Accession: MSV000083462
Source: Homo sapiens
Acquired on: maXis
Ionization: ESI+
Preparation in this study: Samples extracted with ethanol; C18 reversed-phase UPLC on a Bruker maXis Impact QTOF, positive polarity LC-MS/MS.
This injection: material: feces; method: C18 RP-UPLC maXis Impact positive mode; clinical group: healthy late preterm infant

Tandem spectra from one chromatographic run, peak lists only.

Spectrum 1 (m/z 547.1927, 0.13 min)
strong (>30%): 337.105
medium (5-30%): 233.078 338.108

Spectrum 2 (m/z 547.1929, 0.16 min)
strong (>30%): 337.105
medium (5-30%): 233.079 338.108

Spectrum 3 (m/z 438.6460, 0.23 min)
strong (>30%): 138.055 245.051 263.062
medium (5-30%): 126.055 161.030 168.066 187.044 203.040 204.087 305.070

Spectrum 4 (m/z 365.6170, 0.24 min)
strong (>30%): 138.055 245.051 263.062
medium (5-30%): 126.054 143.019 144.066 161.030 185.031 187.045 203.045

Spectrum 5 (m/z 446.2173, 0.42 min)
strong (>30%): 86.096 132.102
medium (5-30%): 133.106 149.059 233.078 282.134

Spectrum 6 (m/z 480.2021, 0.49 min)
strong (>30%): 120.081 166.086
medium (5-30%): 121.084 149.060 167.089

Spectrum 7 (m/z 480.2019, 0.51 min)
strong (>30%): 120.081 166.086
medium (5-30%): 121.084 149.059 167.089
weak (<5%): 131.049

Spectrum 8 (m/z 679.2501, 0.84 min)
strong (>30%): 337.104 365.136
medium (5-30%): 338.109 366.140
weak (<5%): 367.140

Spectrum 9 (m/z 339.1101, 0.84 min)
strong (>30%): 105.033 337.103
medium (5-30%): 131.004 149.014 151.009 163.074 197.010 247.051
weak (<5%): 121.066 157.085

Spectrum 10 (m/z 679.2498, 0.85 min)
strong (>30%): 337.104 365.136
medium (5-30%): 338.107 366.139

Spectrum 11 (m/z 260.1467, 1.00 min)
strong (>30%): 171.087 180.092 217.075
medium (5-30%): 105.035 107.085 118.047 121.066 127.050 144.061 199.065

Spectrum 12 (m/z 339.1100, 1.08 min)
strong (>30%): 105.032 163.076 337.104
medium (5-30%): 149.012 181.083 183.098 199.064 217.074 225.111 235.086

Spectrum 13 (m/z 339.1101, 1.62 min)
strong (>30%): 337.105
medium (5-30%): 105.033 121.064 139.040 149.013 151.008 163.075 191.025 215.023 247.043

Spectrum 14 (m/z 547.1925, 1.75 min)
strong (>30%): 337.105
medium (5-30%): 233.078 338.108

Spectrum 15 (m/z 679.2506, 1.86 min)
strong (>30%): 337.105 365.135
medium (5-30%): 338.107 366.139

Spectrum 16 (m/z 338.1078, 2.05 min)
strong (>30%): 105.034 131.001 149.011 151.006 173.013 191.021 247.049 338.107
medium (5-30%): 167.024 169.018

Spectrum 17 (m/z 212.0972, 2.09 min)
strong (>30%): 105.033 149.059
medium (5-30%): 77.038 95.049 106.036 150.063

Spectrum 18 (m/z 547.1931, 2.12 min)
strong (>30%): 337.104
medium (5-30%): 233.077 338.107

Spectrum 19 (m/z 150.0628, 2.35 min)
strong (>30%): 105.034
medium (5-30%): 77.038 95.049 106.036

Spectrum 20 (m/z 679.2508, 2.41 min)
strong (>30%): 337.105 365.137
medium (5-30%): 338.107 366.140

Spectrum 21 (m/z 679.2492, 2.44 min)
strong (>30%): 337.105 365.136
medium (5-30%): 338.108 366.140

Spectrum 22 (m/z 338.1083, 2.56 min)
strong (>30%): 121.065 201.102 219.113 338.109
medium (5-30%): 103.057 149.011 151.009 167.023 191.022 215.020

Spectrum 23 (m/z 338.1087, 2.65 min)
strong (>30%): 105.031 120.081 121.063 149.013 151.005 167.020 169.020 261.065 320.186 338.110

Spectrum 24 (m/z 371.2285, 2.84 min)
strong (>30%): 89.060 133.086
medium (5-30%): 99.043 105.034 120.081 129.103 149.058 177.107 215.024 226.154

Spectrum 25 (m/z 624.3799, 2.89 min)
strong (>30%): 622.030
medium (5-30%): 300.156 397.209 540.008

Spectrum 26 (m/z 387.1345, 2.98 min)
strong (>30%): 213.044 231.055 249.066
medium (5-30%): 195.034 232.058 250.069
weak (<5%): 193.040 387.135

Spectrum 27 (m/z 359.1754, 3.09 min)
strong (>30%): 105.034 163.076 217.076 235.086
medium (5-30%): 121.064 199.064 200.139 201.124 215.061 233.069

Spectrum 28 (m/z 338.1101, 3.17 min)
strong (>30%): 105.034 121.064 338.111
medium (5-30%): 149.010 149.059 167.069 169.019 197.014 197.131 323.192

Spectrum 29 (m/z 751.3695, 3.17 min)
strong (>30%): 138.055 168.066 186.077 204.088 366.140 545.295
medium (5-30%): 126.055 312.192 426.236 546.299

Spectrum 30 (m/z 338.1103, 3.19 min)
strong (>30%): 120.084 121.066 338.110
medium (5-30%): 70.065 105.033 131.002 149.013 151.007 197.016 320.147

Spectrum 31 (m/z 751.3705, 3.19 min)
strong (>30%): 138.055 168.067 186.077 204.087 366.143 545.294
medium (5-30%): 126.055 169.071 367.147 546.297

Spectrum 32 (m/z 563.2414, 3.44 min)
strong (>30%): 301.098 319.109
medium (5-30%): 245.071 247.095 263.082 302.102 320.112 563.240
weak (<5%): 337.109

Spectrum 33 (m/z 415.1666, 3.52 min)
strong (>30%): 227.061 245.072 263.082
medium (5-30%): 173.061 205.088 209.050 246.076 264.085 281.094 415.167

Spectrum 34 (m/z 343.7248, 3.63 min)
strong (>30%): 105.034 121.065 163.076 207.151 225.161
medium (5-30%): 103.055 106.038 164.078 181.051
weak (<5%): 225.132

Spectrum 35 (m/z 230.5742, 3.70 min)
strong (>30%): 105.035 149.061 197.014 215.025
medium (5-30%): 77.039 95.050 106.038 160.993 179.004 216.028

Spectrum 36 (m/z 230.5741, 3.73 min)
strong (>30%): 105.035 149.061 179.003 197.014 215.025
medium (5-30%): 95.050 106.038 150.065 160.993 216.029

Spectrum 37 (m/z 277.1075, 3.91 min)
strong (>30%): 277.107
medium (5-30%): 105.035 105.070 109.102 119.083 120.081 135.082 197.013 215.025 232.172

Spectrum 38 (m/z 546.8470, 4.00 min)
strong (>30%): 337.108
medium (5-30%): 89.060 133.088 233.081 338.111

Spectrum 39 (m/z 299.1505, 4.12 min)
strong (>30%): 197.062 199.077 211.078 299.151
medium (5-30%): 105.038 165.072 181.066 183.083 193.068 225.095

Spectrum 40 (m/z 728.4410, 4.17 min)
strong (>30%): 256.147 284.143 397.227 514.308
medium (5-30%): 159.093 272.182 285.147 385.193 398.239 515.311

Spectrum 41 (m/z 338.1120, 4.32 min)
strong (>30%): 335.186 336.190
medium (5-30%): 85.029 91.054 93.072 105.035 215.023 267.057 320.229 338.110

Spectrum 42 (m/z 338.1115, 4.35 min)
strong (>30%): 335.186 336.190
medium (5-30%): 149.098 163.079 163.110 219.066 231.058 277.098 306.208 338.110

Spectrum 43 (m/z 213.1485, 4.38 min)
strong (>30%): 105.035 149.061
medium (5-30%): 77.040 95.050 106.038 121.065
weak (<5%): 150.064

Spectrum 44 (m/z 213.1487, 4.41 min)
strong (>30%): 105.034 149.061
medium (5-30%): 77.040 95.049 106.038 150.064

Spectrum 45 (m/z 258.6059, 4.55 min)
strong (>30%): 105.034 163.077 197.014 215.025
medium (5-30%): 95.050 106.038 160.993 164.080 179.004
weak (<5%): 211.029

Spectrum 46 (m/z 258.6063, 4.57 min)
strong (>30%): 105.034 163.077 215.025
medium (5-30%): 106.039 160.993 179.003 197.014
weak (<5%): 164.082

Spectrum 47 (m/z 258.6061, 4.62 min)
strong (>30%): 105.034 163.077 179.003 197.014 215.025
medium (5-30%): 106.038 160.993 164.080 216.028 233.035

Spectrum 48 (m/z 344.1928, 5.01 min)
strong (>30%): 105.033 163.077
medium (5-30%): 91.055 106.037 107.087 119.087 139.113 149.061 164.079 211.133

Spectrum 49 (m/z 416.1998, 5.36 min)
strong (>30%): 130.066 287.142 299.141
medium (5-30%): 131.069 210.091 227.119 270.114 272.117 288.143
weak (<5%): 271.146

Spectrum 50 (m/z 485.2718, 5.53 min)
strong (>30%): 162.114
medium (5-30%): 163.116 413.309 426.195

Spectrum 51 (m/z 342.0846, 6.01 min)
strong (>30%): 105.034 149.061
medium (5-30%): 106.038 150.985 163.076 168.995 195.011 212.987 239.002 283.028

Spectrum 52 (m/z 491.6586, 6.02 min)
strong (>30%): 105.034 149.060 334.098
medium (5-30%): 215.024 285.066 335.101 371.082 389.093 475.109 476.113

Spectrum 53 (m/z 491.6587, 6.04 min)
strong (>30%): 105.034 149.060 334.099
medium (5-30%): 215.024 285.066 335.101 371.083 389.093 475.109 476.112

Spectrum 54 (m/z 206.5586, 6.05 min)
strong (>30%): 105.034 179.003 197.014
medium (5-30%): 77.039 95.050 106.047 150.983 160.992 165.996 168.996

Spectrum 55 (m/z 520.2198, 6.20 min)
strong (>30%): 149.060 184.074
medium (5-30%): 105.032 150.064 193.087 337.274
weak (<5%): 517.322

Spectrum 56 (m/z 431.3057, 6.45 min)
strong (>30%): 112.028 131.002 149.012 167.024 203.113 223.050 275.154 294.197 331.181 349.192

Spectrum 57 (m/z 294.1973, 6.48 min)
strong (>30%): 131.001 149.014 275.155
medium (5-30%): 95.085 149.096 151.111 167.023 223.050 257.144 276.156

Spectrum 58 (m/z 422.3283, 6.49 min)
strong (>30%): 85.028 422.329
medium (5-30%): 95.086 104.108 109.102 144.102 152.996 180.991 184.075 275.160

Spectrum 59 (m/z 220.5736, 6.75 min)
strong (>30%): 105.035 179.001 197.014 215.024
medium (5-30%): 77.040 95.048 150.986 160.991 168.994 212.977

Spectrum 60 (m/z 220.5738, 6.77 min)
strong (>30%): 105.033 197.013 215.023
medium (5-30%): 77.039 95.049 150.983 160.991 179.002
weak (<5%): 106.036 168.994

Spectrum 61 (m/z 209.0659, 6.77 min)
strong (>30%): 105.034 197.012
medium (5-30%): 95.050 149.061 160.989 179.002
weak (<5%): 189.045

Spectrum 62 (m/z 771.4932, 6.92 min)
strong (>30%): 771.485
medium (5-30%): 89.062 133.089 144.082 177.118 247.213 291.241 768.477 768.987 769.496

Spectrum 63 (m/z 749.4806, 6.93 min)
strong (>30%): 749.471
medium (5-30%): 89.062 133.090 177.118 247.213 291.240 746.462 746.969
weak (<5%): 144.081 451.243

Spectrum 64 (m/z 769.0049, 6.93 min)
strong (>30%): 89.062 133.090 177.117 247.213 291.240
medium (5-30%): 121.067 144.081 166.096 221.145 451.243

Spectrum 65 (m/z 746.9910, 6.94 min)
strong (>30%): 89.062 133.090 177.117 247.213 291.240
medium (5-30%): 121.068 144.082 165.096 166.096 451.243

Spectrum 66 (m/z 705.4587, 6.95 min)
strong (>30%): 89.062 121.069 133.090 177.119 247.215 291.242 702.437 702.941
medium (5-30%): 166.096 703.446

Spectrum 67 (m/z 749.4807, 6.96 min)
strong (>30%): 749.476
medium (5-30%): 89.063 133.091 177.119 247.214 291.243 746.468 746.975
weak (<5%): 144.083 747.481

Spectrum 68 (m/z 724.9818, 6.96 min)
strong (>30%): 89.063 133.090 177.119 247.214 291.242
medium (5-30%): 121.069 144.082 165.097 166.096 451.244

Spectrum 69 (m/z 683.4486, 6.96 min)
strong (>30%): 89.063 121.069 133.090 177.118 247.214 291.241 680.424 680.928 681.427
medium (5-30%): 144.082

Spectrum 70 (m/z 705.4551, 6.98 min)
strong (>30%): 705.450
medium (5-30%): 89.063 133.091 177.120 247.216 291.244 702.442 702.944
weak (<5%): 144.083 451.247

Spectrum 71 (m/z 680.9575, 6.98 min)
strong (>30%): 89.063 133.091 144.083 177.119 247.216 291.244 337.118 365.150
medium (5-30%): 121.069 451.249

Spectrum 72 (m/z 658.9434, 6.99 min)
strong (>30%): 89.063 121.069 133.091 144.083 177.119 247.215 291.244
medium (5-30%): 166.097 407.220 451.248

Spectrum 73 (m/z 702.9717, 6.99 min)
strong (>30%): 89.063 121.069 133.091 144.083 177.119 247.215 291.244
medium (5-30%): 166.097 407.221 451.248

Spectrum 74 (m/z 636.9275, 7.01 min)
strong (>30%): 89.062 121.069 133.091 144.082 177.119 247.215 291.242
medium (5-30%): 166.096 407.220 451.246

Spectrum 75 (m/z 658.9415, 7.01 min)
strong (>30%): 89.062 121.069 133.090 144.083 177.119 247.215 291.242 407.220
medium (5-30%): 166.096 365.150

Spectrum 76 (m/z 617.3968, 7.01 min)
strong (>30%): 617.393
medium (5-30%): 89.062 133.091 247.215 540.027 614.386 614.887
weak (<5%): 121.069 177.119 615.389

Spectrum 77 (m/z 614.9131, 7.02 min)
strong (>30%): 89.062 121.069 133.091 144.082 177.119 247.216 291.243 319.237
medium (5-30%): 166.098 451.246

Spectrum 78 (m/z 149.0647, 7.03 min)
strong (>30%): 105.039
medium (5-30%): 77.040 95.052 106.043 149.066

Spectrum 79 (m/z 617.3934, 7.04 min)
strong (>30%): 617.392
medium (5-30%): 133.090 247.215 319.234 540.023 614.381 614.883 615.384
weak (<5%): 121.068 478.006

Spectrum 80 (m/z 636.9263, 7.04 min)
strong (>30%): 89.062 121.068 133.090 177.119 247.213 337.115 338.119
medium (5-30%): 144.083 291.241 633.435

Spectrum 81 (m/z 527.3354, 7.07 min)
strong (>30%): 341.316
medium (5-30%): 88.042 98.987 155.015 173.027 184.079 342.320 354.312

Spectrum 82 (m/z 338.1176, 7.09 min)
strong (>30%): 105.038 149.015 273.109 303.194 338.119
medium (5-30%): 131.002 167.026 174.076 255.099 285.178

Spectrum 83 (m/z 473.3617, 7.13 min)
strong (>30%): 112.031 217.134 223.055 322.236 473.357
medium (5-30%): 121.037 149.016 303.193 359.220 427.332

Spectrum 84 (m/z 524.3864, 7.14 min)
strong (>30%): 184.079
medium (5-30%): 104.110 125.003 185.082 341.315 524.387
weak (<5%): 86.099 506.375

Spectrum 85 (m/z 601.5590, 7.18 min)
strong (>30%): 247.250 265.261 283.272
medium (5-30%): 135.121 139.116 149.137 153.132 167.149 266.264 284.276

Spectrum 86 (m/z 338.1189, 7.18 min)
strong (>30%): 303.194 321.221 338.117
medium (5-30%): 91.057 105.036 121.104 139.056 251.087 285.181 318.215

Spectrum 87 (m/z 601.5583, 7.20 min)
strong (>30%): 247.250 265.261 283.272
medium (5-30%): 139.115 149.137 153.132 163.153 167.148 266.264 284.276

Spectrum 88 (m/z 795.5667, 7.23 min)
strong (>30%): 795.567
weak (<5%): 89.061 133.089 177.117 322.236 347.245 347.746 792.614 793.553

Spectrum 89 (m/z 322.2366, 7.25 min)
strong (>30%): 149.016 303.193
medium (5-30%): 83.087 95.089 112.031 131.005 167.027 223.055 285.182 304.194

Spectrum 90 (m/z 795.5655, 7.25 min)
strong (>30%): 795.566
weak (<5%): 133.089 177.119 792.612 793.495 793.540

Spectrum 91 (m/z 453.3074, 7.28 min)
strong (>30%): 450.297 453.307
medium (5-30%): 89.063 133.089 177.118 193.017 251.088 305.145 450.797 451.303

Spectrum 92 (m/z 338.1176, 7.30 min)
strong (>30%): 183.087 207.059 233.077 251.087 277.102 318.214 321.132 338.119
medium (5-30%): 161.070 189.048

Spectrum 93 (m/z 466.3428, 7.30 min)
strong (>30%): 294.324
medium (5-30%): 89.062 133.089 155.016 177.119 295.328 312.336 313.341 392.303 466.344

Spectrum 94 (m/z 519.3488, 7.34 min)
strong (>30%): 517.384 519.348
medium (5-30%): 516.339 516.840
weak (<5%): 89.062 133.090

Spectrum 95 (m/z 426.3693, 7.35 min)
strong (>30%): 85.031 426.369
medium (5-30%): 86.034 144.105 265.258 367.295

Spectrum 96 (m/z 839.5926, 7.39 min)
strong (>30%): 839.593
weak (<5%): 89.063 133.089 177.118 835.640 836.642

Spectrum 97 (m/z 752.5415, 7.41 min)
strong (>30%): 751.538 752.542

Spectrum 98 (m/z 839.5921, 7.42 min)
strong (>30%): 839.594
weak (<5%): 89.062 133.090 177.117 501.271 835.634 836.640

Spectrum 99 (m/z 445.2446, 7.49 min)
strong (>30%): 443.346
medium (5-30%): 179.073 389.180 445.244
weak (<5%): 259.041 315.106

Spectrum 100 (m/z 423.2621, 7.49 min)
strong (>30%): 152.999 162.983 180.995
medium (5-30%): 134.987 199.006

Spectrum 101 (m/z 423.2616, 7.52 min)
strong (>30%): 152.998 162.984 180.994
medium (5-30%): 134.987 199.005 237.059
weak (<5%): 181.997

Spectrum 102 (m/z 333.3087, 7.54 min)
strong (>30%): 149.063
medium (5-30%): 89.062 105.036 150.066 151.099

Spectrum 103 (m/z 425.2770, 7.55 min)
strong (>30%): 152.999 162.983 180.994
medium (5-30%): 134.987 181.997 199.006 307.317 425.276

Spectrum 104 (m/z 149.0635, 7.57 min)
strong (>30%): 105.037
medium (5-30%): 77.040 95.051 106.043 149.065

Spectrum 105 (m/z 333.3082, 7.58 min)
strong (>30%): 149.063
medium (5-30%): 89.061 105.036 150.067
weak (<5%): 149.016

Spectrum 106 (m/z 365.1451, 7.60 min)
strong (>30%): 365.145
medium (5-30%): 177.012 197.018 243.108 343.198 362.742
weak (<5%): 105.037 163.080 207.061 277.101

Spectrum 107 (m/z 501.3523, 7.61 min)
strong (>30%): 501.353
medium (5-30%): 443.346
weak (<5%): 309.181 314.175 337.207 338.217 343.204 355.223 444.348 499.371

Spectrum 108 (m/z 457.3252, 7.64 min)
strong (>30%): 457.327
medium (5-30%): 399.318
weak (<5%): 154.089 207.176 229.161 233.162 247.176 335.177 455.323 455.355

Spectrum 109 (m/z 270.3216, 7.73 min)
strong (>30%): 270.322
medium (5-30%): 71.086 85.103
weak (<5%): 97.100 229.222

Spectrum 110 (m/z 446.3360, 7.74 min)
strong (>30%): 136.078 165.058 182.085 443.343 444.347
medium (5-30%): 119.052 123.046 137.081 147.048 166.061

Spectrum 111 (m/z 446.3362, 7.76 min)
strong (>30%): 136.078 443.345 444.348
medium (5-30%): 123.047 137.082 165.058 182.085
weak (<5%): 119.052 147.047

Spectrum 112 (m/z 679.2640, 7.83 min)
strong (>30%): 231.148 350.266 350.768 353.274
medium (5-30%): 112.031 223.054 351.269 354.277 677.496
weak (<5%): 387.250

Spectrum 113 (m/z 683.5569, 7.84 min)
strong (>30%): 353.273
medium (5-30%): 231.148 350.265 350.767 354.277

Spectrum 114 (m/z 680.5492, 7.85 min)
strong (>30%): 350.266 353.274
medium (5-30%): 112.030 231.148 350.767 354.277
weak (<5%): 351.268

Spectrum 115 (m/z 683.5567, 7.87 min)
strong (>30%): 353.273
medium (5-30%): 231.148 350.265 350.767 354.277
weak (<5%): 112.030

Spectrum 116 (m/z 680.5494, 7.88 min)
strong (>30%): 350.266 353.273
medium (5-30%): 112.030 231.148 350.768 354.276
weak (<5%): 351.269 365.144

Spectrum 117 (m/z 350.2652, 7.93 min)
strong (>30%): 313.211 331.222
medium (5-30%): 112.029 131.004 149.015 167.025 223.053 231.147 295.199 332.226

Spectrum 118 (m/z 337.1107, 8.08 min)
strong (>30%): 337.111
medium (5-30%): 131.002 169.020 174.989 189.009 335.184
weak (<5%): 167.002 185.014 203.023 335.350
